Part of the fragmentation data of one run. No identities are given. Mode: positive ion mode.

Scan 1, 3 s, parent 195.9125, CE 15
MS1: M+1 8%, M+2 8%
182.001 100
136.934 96
166.034 72
115.013 56
138.955 48
118.916 39
137.906 39
138.947 36
153.092 33
113.962 30
125.876 29
140.956 28
136.894 28
164.131 26
193.102 26

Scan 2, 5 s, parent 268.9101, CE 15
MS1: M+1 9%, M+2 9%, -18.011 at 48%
210.883 100
211.884 70
171.873 36
209.944 28
212.865 26
227.877 26
155.861 25
150.916 22
140.961 21
211.868 21
213.871 21
152.902 20
190.868 20
192.871 20
166.934 18
228.892 18

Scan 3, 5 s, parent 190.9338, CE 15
150.917 100
179.918 70
114.961 57
134.891 52
122.969 46
116.934 43
146.102 35
140.927 33

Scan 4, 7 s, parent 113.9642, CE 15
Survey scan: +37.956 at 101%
103.912 100
108.929 72
111.353 59

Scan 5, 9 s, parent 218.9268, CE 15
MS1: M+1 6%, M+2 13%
128.065 100
136.932 68
101.039 58
205.087 55
136.922 54
178.910 52
110.978 49
179.035 49

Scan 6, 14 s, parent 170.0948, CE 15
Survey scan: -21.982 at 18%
116.936 100
151.058 71

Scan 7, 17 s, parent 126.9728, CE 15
113.032 100
110.763 79
109.030 67
109.103 54
113.482 45

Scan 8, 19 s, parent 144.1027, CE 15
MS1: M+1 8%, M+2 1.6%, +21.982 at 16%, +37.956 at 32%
144.103 100
119.927 33
104.007 26

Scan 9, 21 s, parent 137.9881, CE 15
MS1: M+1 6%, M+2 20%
121.075 100

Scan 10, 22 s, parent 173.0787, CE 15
115.056 100
144.079 96
138.952 86
112.957 71

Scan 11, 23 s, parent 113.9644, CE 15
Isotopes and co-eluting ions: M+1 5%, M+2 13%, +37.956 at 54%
100.027 100
106.885 97
102.836 87
106.270 87
107.176 87
107.618 87

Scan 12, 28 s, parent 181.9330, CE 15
151.381 100
104.962 56
117.482 44

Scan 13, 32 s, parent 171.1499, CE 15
103.020 100
130.965 71
112.003 51
112.955 49
156.963 48
114.959 44

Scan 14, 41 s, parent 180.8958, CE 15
152.648 100
144.301 82
136.033 54

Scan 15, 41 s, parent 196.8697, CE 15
180.988 100
138.051 72
118.918 45

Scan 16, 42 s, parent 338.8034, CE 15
202.891 100
164.928 97
108.014 92
192.100 76
110.061 68
166.086 63
153.063 58
290.012 58
114.891 50
206.941 50
220.855 50
227.113 50
198.880 47
177.069 45
293.943 45
138.070 44
164.934 42
174.025 42

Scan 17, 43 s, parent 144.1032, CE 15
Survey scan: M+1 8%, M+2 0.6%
144.103 100
102.056 2

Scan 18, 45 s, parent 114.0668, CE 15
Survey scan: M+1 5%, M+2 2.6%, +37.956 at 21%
114.132 100

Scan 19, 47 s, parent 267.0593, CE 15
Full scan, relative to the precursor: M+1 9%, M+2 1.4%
110.072 100
156.078 35
267.058 19
136.062 9
164.080 8
114.055 8
146.193 6
119.036 5
241.952 4
128.101 4
165.085 4
164.963 4
111.075 3
157.060 3
147.941 3
210.088 3
219.759 3
177.119 3

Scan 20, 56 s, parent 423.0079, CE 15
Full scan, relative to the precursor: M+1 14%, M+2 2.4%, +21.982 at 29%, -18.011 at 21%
124.991 100
186.991 17
168.982 14
122.977 12
168.978 11
328.081 9
264.108 7
142.999 7
264.011 6
161.012 6
383.329 5
275.021 5
126.971 5
110.973 5
100.992 5
230.979 5
294.014 5
141.019 4

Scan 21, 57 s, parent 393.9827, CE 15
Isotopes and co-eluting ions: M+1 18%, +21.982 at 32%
131.951 100
145.969 81
113.942 81
201.957 75
101.976 58
194.007 54
138.026 52
290.878 41
204.036 39
220.031 38
143.989 35
205.050 34
308.859 34
155.952 33
173.961 33
215.013 33
251.036 33
114.949 31

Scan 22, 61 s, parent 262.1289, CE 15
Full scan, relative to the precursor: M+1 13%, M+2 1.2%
144.104 100
136.077 54
154.189 49
164.082 38
165.067 37
141.011 29
115.968 27
121.048 26
218.067 24
219.969 23
144.050 22
131.962 21
131.018 20
145.969 20
119.062 20
119.049 20
127.025 20
149.005 19

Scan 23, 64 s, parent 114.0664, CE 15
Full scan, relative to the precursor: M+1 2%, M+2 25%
114.067 100

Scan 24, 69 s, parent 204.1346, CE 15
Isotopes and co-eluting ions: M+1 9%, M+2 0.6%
158.131 100
108.046 98
157.078 87
134.083 81
158.126 73
132.047 62
119.018 62
204.131 55
145.072 51
136.055 47
102.942 40
138.965 38
100.020 34
114.056 32
160.078 32
112.922 30
117.051 30

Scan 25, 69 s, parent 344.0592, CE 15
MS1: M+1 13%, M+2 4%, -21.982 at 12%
152.072 100
344.061 71
136.934 44
143.050 35
192.011 33
184.044 32
191.086 31
260.236 30
184.070 29
227.022 29
137.059 27
151.033 26
133.034 26
121.991 26
122.036 25
172.025 24
238.005 23
161.058 23

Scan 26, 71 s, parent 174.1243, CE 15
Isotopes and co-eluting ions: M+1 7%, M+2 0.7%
174.125 100
126.032 21
104.124 14
169.162 13
141.996 10
128.884 10
143.113 9
107.961 9
162.033 8
115.009 8
158.082 8
105.073 7
150.049 7
153.961 7
148.857 6
153.981 6
101.871 5
130.068 5

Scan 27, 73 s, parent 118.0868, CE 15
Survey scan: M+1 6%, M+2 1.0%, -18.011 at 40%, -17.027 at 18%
118.089 100
102.486 52

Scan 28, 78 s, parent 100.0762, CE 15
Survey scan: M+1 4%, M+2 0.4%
100.075 100

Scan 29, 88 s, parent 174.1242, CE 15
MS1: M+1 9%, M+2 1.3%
174.124 100
112.082 78
156.068 51
161.119 48
103.060 46
133.865 42
128.070 40
119.060 38
132.046 38
158.022 35
162.075 35
104.098 35
130.122 34
114.933 32
149.021 31
160.090 30
148.065 27
118.920 25

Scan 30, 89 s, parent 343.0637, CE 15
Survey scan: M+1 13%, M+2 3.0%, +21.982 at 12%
167.035 100
136.931 70
343.064 69
107.052 52
183.028 42
113.986 37
216.017 37
254.068 37
181.968 35
110.071 33
225.974 33
167.029 32
116.969 31
197.077 31
254.012 31
172.944 30
195.098 30
131.975 29

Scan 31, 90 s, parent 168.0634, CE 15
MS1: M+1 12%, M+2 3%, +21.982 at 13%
124.049 100
149.045 93
110.073 87
124.088 77
150.034 73
123.043 61
150.029 32
153.069 31
156.065 28
111.035 23
149.052 21
149.040 14

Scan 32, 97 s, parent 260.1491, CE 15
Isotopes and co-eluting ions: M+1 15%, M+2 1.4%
199.086 100
146.029 82
176.072 65
137.098 43
190.990 42
246.082 40
252.889 40
151.013 37
150.192 35
174.035 35
217.074 35
180.979 34
218.959 32
136.077 32
223.032 31
135.079 31
117.073 29
217.128 29

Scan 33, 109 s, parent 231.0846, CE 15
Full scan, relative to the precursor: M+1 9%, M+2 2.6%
186.106 100
185.113 88
140.016 82
220.206 73
186.114 67
189.080 67
109.055 65
114.020 65
114.066 63
107.048 61
159.066 57
202.083 57
186.034 55
128.068 53
130.997 53
204.069 53
136.061 53
118.066 51

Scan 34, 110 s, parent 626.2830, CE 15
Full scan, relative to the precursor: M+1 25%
180.095 100
620.244 86
414.240 76
139.009 73
286.137 72
167.100 70
225.110 66
224.002 65
599.649 64
129.102 63
525.225 63
579.287 62
359.215 59
166.058 57
252.077 57
239.038 55
493.075 55
223.063 54

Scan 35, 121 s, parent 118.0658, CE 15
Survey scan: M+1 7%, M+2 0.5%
116.057 100
118.066 87
115.053 65
115.058 62
103.053 53
116.062 43
104.061 24

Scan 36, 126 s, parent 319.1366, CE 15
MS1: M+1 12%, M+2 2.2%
319.140 100
165.973 96
159.092 86
132.082 83
120.081 77
276.164 67
165.068 66
176.963 65
117.058 63
215.037 62
211.045 53
208.080 46
259.104 45
209.985 42
103.054 41
122.022 41
258.112 41
157.078 40

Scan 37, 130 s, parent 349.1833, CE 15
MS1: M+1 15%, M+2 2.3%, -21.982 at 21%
349.184 100
120.081 78
242.098 69
198.090 58
176.071 57
117.070 54
162.055 53
148.076 47
157.090 47
286.221 47
270.183 41
142.084 39
171.058 38
199.101 38
186.025 36
241.106 34
134.059 34
256.093 32

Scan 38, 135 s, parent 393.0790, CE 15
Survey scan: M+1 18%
219.063 100
199.025 21
271.069 11
117.071 11
105.069 8
217.023 8
105.072 8
220.071 7
221.044 7
366.305 7
241.063 7
220.082 7
220.109 6
178.052 6
149.096 5
145.064 5
163.010 5
137.031 5

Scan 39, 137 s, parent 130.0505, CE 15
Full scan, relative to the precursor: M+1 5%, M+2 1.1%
119.944 100
116.967 90
130.053 84
103.054 80
108.876 75
128.051 71
102.055 57
122.077 53
106.970 51
100.129 49
118.837 49
118.109 47
105.088 45
120.869 45
126.915 45
101.079 43
124.022 43
124.830 43

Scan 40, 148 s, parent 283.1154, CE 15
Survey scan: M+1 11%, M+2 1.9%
283.115 100
149.048 4
267.082 3
202.094 3
130.886 3
228.243 3
273.273 3
267.096 2
150.079 2
105.071 2
148.164 2
216.857 2
201.046 2
129.883 2
205.949 2
270.079 2
102.864 2
105.133 2

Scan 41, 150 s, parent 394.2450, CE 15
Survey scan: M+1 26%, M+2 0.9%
259.083 100
314.135 54
188.082 48
214.061 35
235.156 29
220.109 24
260.088 13
105.070 12
260.082 11
176.117 11
136.086 11
375.132 11
117.069 11
133.078 9
191.108 8
119.085 7
147.093 7
194.021 6

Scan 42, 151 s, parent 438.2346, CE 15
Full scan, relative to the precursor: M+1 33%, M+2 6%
220.107 100
110.071 51
265.147 39
221.112 35
261.109 34
263.092 27
295.177 22
138.057 21
144.045 21
212.924 21
176.116 20
246.117 19
266.105 18
237.080 16
184.102 15
195.008 14
119.085 14
136.088 14

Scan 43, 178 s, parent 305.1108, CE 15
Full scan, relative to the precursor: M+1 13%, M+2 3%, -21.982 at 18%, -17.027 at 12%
180.073 100
224.060 91
259.111 75
187.006 74
215.068 67
225.057 54
129.057 53
181.104 49
151.043 47
202.977 47
131.050 45
186.096 44
225.078 43
288.955 39
137.059 37
177.020 37
199.009 36
242.073 36

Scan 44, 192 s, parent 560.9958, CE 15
252.181 100
313.116 88
251.184 82
485.466 75
434.175 74
269.194 59
176.125 58
283.062 58
126.970 47
155.079 47
377.956 41
200.149 40
201.124 39
147.119 36
251.835 36
283.205 36
347.160 36
186.091 35

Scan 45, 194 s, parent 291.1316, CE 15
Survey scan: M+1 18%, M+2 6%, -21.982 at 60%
291.134 100
117.069 60
129.069 52
131.086 48
165.074 43
159.117 43
169.057 35
105.072 31
171.948 29
149.133 26
147.016 26
251.029 25
213.126 23
196.045 22
265.907 22
203.035 21
207.032 21
169.105 20

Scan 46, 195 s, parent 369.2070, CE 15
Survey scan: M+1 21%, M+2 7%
369.208 100
343.791 18
228.074 15
195.099 14
287.061 12
130.066 11
220.831 11
177.021 9
213.113 9
174.079 8
197.094 8
321.372 8
359.777 8
168.104 8
115.055 7
288.166 7
185.077 7
207.072 7

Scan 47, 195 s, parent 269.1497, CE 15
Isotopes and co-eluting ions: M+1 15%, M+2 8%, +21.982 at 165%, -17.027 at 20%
129.068 100
124.107 94
169.080 90
243.836 90
119.086 85
123.118 85
243.882 79
228.925 75
109.981 73
147.085 73
150.914 71
130.049 67
142.076 65
127.112 62
192.867 58
199.098 58
221.082 58
173.096 56

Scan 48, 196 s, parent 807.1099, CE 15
760.371 100
760.612 57
338.101 48
740.968 46
738.410 43
378.154 43
535.042 38
504.791 37
786.549 37
335.096 36
759.700 36
406.699 35
541.034 34
575.320 32
110.064 30
778.415 30
469.113 29
630.987 27

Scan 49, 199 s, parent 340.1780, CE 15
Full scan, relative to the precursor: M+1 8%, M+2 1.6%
145.104 100
147.117 97
301.104 67
126.972 59
147.072 59
165.974 59
166.124 56
188.118 56
189.023 56
133.062 52
177.055 52
207.944 51
133.982 49
172.008 49
132.056 49
214.985 48
204.813 44
224.053 44

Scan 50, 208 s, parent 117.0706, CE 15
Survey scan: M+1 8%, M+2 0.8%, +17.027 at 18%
117.073 100
100.434 47

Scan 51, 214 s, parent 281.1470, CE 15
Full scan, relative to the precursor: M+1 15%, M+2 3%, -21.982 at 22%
175.187 100
151.048 100
152.034 93
275.113 91
190.050 82
154.948 79
207.034 76
237.777 76
183.100 72
158.019 69
197.855 69
113.973 66
121.102 50
234.090 50
154.892 49
227.901 47
134.095 46
225.060 46

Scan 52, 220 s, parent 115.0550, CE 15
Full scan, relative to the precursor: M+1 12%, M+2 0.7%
115.055 100
104.062 4

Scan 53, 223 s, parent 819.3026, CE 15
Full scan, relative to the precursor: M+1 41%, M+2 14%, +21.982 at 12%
421.147 100
422.150 19
403.136 8
341.136 3
423.152 3
323.125 2

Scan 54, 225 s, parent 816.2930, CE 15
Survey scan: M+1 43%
421.146 100
403.136 3
159.117 3
363.142 2

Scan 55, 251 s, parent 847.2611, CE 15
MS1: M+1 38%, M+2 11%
435.126 100
436.129 19
417.115 3
437.131 3
355.115 2

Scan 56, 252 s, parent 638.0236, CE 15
317.070 100
191.107 62
145.101 15
318.072 15
275.057 14
257.049 13
117.070 10
192.111 8
175.120 8
229.053 8
173.095 6
145.061 6
486.306 6
391.067 5
214.079 5
451.091 5
318.065 4
276.064 4

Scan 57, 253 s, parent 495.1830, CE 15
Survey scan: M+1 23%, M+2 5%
319.153 100
320.187 52
495.187 30
317.071 24
275.059 21
320.155 17
270.083 16
321.132 16
273.094 15
317.064 14
368.213 13
281.080 11
301.095 11
229.053 11
229.028 9
231.072 9
217.033 9
239.942 9

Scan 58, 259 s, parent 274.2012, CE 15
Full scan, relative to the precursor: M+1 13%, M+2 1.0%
274.201 100
230.049 81
217.129 74
144.102 71
131.007 60
156.888 58
189.974 56
135.822 50
137.060 49
125.012 45
150.102 42
172.214 42
174.185 41
154.933 39
153.145 38
115.054 37
171.853 37
239.112 37

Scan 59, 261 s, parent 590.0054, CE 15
293.147 100
281.095 70
204.986 49
486.306 43
585.354 39
162.092 38
377.122 38
390.134 37
494.162 35
443.275 33
576.153 30
194.964 29
402.278 29
224.049 28
413.198 28
207.922 27
319.106 27
586.967 26

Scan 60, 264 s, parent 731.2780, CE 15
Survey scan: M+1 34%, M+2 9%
731.279 100
385.116 100
297.101 44
555.248 38
386.120 20
209.083 20
281.108 15
556.254 14
209.089 13
561.145 10
278.091 10
192.078 9
269.108 9
543.138 8
298.102 7
713.279 7
497.139 6
351.102 6

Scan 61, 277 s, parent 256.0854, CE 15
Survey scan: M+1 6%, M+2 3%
152.063 100
200.119 70
165.069 68
157.084 63
157.038 57
182.072 57
105.072 54
143.085 54
153.068 49
183.118 49
179.084 46
145.062 43
178.080 43
195.067 41
211.114 41
171.008 40
196.088 38
118.921 36

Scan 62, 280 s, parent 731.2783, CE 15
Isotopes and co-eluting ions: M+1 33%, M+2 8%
385.118 100
731.279 74
555.243 34
297.103 24
191.075 21
281.105 20
325.096 15
209.085 14
556.249 14
386.116 13
386.125 12
349.095 9
309.103 9
152.985 7
713.259 6
385.090 6
123.013 5
561.149 5

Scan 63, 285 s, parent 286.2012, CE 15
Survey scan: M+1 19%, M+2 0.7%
166.933 100
193.122 80
286.197 80
148.124 74
145.106 70
272.163 70
132.903 65
165.923 65
183.117 63
197.904 61
157.031 59
137.032 57
204.925 57
135.115 55
142.079 53
209.871 51
169.913 51
193.894 49

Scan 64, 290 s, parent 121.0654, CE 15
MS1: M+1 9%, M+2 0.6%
121.068 100

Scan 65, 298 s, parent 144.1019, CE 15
144.104 100
127.330 58
105.072 50

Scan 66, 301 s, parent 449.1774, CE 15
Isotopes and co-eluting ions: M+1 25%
273.144 100
449.172 74
229.054 52
277.141 42
277.178 30
276.162 27
227.131 26
217.111 21
389.073 20
317.074 19
117.074 18
272.124 18
370.210 17
275.056 17
190.059 17
257.168 17
218.756 16
230.062 16

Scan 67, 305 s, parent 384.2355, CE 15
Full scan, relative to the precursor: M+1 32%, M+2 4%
261.081 100
121.076 79
196.102 61
207.875 61
251.060 60
173.877 58
165.019 56
308.123 52
322.119 46
283.005 42
297.048 42
168.105 40
189.128 40
223.043 40
211.165 40
274.863 39
159.046 37
264.939 35

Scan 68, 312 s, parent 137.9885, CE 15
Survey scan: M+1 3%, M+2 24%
122.438 100

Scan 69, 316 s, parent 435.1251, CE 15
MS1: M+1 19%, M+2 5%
435.125 100
217.034 20
262.143 19
301.104 19
260.100 18
259.094 15
355.120 13
215.077 11
304.107 11
211.027 11
325.103 11
267.801 10
311.072 10
259.158 10
234.071 10
159.081 9
315.016 8
419.186 8

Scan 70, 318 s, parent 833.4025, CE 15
819.485 100
602.904 67
315.766 66
226.070 64
549.887 63
458.860 61
308.180 60
143.120 57
402.433 57
356.004 56
436.126 54
473.251 54
432.455 53
355.062 51
368.205 50
370.161 50
196.110 49
587.310 46

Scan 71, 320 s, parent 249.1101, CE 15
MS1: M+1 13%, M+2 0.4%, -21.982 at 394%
132.906 100
149.908 79
167.918 72
150.915 27
194.086 25
204.071 23
208.943 23
159.120 19
149.031 19
190.935 17
180.822 16
234.012 16
166.937 15
128.011 14
149.027 13
151.922 13
189.094 13
134.985 12

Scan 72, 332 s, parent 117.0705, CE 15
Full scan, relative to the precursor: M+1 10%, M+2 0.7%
115.058 100
117.069 39

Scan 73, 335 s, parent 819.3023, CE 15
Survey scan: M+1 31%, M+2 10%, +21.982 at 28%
421.147 100
422.151 26
403.137 8
423.152 5
341.134 3
816.691 3
323.123 3

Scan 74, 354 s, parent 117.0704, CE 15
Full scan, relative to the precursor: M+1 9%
115.055 100

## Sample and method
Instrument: Waters SYNAPT G2-S
